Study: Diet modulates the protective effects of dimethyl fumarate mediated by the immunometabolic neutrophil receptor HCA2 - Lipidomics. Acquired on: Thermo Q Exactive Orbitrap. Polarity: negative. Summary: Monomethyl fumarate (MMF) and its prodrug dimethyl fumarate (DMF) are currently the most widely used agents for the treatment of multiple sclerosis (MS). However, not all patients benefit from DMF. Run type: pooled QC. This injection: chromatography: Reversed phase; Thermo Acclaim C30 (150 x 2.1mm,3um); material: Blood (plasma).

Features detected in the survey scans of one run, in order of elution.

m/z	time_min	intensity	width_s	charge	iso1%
832.2895	5.03	3.4e5	12	1	70
611.2353	5.03	3.4e5	9	-	-
315.0415	5.03	2.2e5	13	-	-
1293.5338	5.03	2.0e5	7	1	109
1578.8677	5.03	1.9e5	7	-	-
1320.5801	5.03	1.7e5	7	-	-
1362.5261	5.03	1.6e5	9	-	-
747.2108	5.03	1.6e5	11	-	-
663.2495	5.03	1.5e5	9	-	-
1011.5575	5.03	1.3e5	7	-	-
727.2256	5.03	1.3e5	11	-	-
1009.2058	5.03	1.2e5	15	-	-
751.2703	5.03	1.1e5	9	-	-
459.3275	5.03	1.1e5	20	-	-
988.6246	5.03	9.8e4	13	-	-
758.5049	5.03	9.4e4	11	-	-
475.3798	5.03	8.7e4	21	-	-
487.3793	5.03	8.2e4	9	-	-
1077.1914	5.03	7.8e4	14	-	-
341.9993	5.03	7.5e4	18	-	-
465.3315	5.06	3.3e5	11	-	-
873.2304	5.06	3.2e5	13	1	35
815.1982	5.06	2.3e5	13	-	-
645.3063	5.06	1.1e5	9	-	-
799.2262	5.06	1.0e5	9	-	-
887.2454	5.06	9.0e4	11	-	-
1036.2522	5.06	8.8e4	13	-	-
593.4791	5.10	2.4e5	19	1	35
941.2174	5.10	2.1e5	13	-	-
752.5153	5.13	4.7e5	13	1	50
778.5306	5.13	3.8e5	14	-	-
820.5025	5.16	5.6e4	6	-	-
605.4672	5.21	8.2e4	7	-	-
665.4891	5.21	7.7e4	7	-	-
617.4672	5.21	7.3e4	10	1	34
862.6069	5.21	7.3e4	7	-	-
632.9245	5.21	6.7e4	10	-	-
911.5704	5.21	5.5e4	6	1	56
550.3523	5.21	5.4e4	10	-	-
595.4362	5.21	4.8e4	30	-	-
683.9337	5.21	4.5e4	7	-	-
792.8614	5.21	3.6e4	14	-	-
978.5967	5.23	3.7e5	8	1	64
1005.6326	5.23	1.0e5	6	1	54
677.4883	5.23	8.1e4	7	1	55
937.5832	5.23	7.7e4	8	1	60
656.8869	5.23	7.5e4	30	-	-
1029.5948	5.23	4.7e4	10	-	-
508.3570	5.27	3.9e5	13	1	29
576.3447	5.27	7.8e4	11	1	31
449.3640	5.27	6.2e4	12	-	-
1311.6741	5.27	6.1e4	9	1	51
598.8541	5.27	4.0e4	10	-	-
467.3207	5.29	7.8e5	10	1	30
573.4534	5.29	1.5e5	46	-	-
534.3728	5.29	8.8e4	13	1	41
566.3638	5.29	7.0e4	13	-	-
535.3086	5.29	5.0e4	8	-	-
609.4747	5.29	4.2e4	13	-	-
552.2986	5.29	3.9e4	6	-	-
636.4263	5.29	3.4e4	14	-	-
676.5023	5.32	2.5e5	10	1	25
722.5060	5.32	2.1e5	11	1	47
547.3087	5.32	1.8e5	10	1	32
564.2990	5.32	1.1e5	8	-	-
548.4098	5.32	6.0e4	10	-	-
591.3355	5.32	3.5e4	7	-	-
472.3477	5.36	6.2e4	10	-	-
610.4110	5.36	5.4e4	15	1	32
608.4320	5.36	4.9e4	12	1	58
518.3626	5.36	4.8e4	10	-	-
552.3687	5.36	4.3e4	9	-	-
550.3890	5.36	4.2e4	12	1	35
615.2968	5.36	3.9e4	8	-	-
751.2721	5.36	3.9e4	8	-	-
492.3472	5.40	2.4e5	9	1	26
522.3943	5.40	1.7e5	15	1	28
582.4159	5.40	1.3e5	13	1	32
509.3318	5.43	1.6e5	9	1	35
422.3077	5.43	1.0e5	9	1	29
446.3323	5.43	5.1e4	9	-	-
1360.7644	5.45	4.4e4	8	1	67
502.3999	5.48	3.8e4	19	-	-
494.3634	5.51	2.3e5	10	1	27
480.3110	5.51	6.0e4	9	-	-
698.4800	5.51	4.9e4	9	1	47
523.3781	5.51	4.9e4	16	1	34
720.4613	5.51	3.5e4	7	1	34
463.3235	5.51	3.4e4	8	1	31
660.5084	5.53	8.2e4	8	1	35
706.5141	5.53	5.9e4	8	1	37
427.3227	5.56	5.0e4	9	-	-
724.8752	5.56	4.5e4	30	-	-
1277.7242	5.61	1.1e5	8	-	-
735.5089	5.61	5.5e4	8	-	-
1231.7192	5.61	4.8e4	8	1	65
1279.7318	5.61	3.6e4	6	-	-
634.4732	5.64	4.5e4	5	-	-
575.4700	5.64	3.8e4	14	-	-
496.9501	5.64	3.5e4	30	-	-
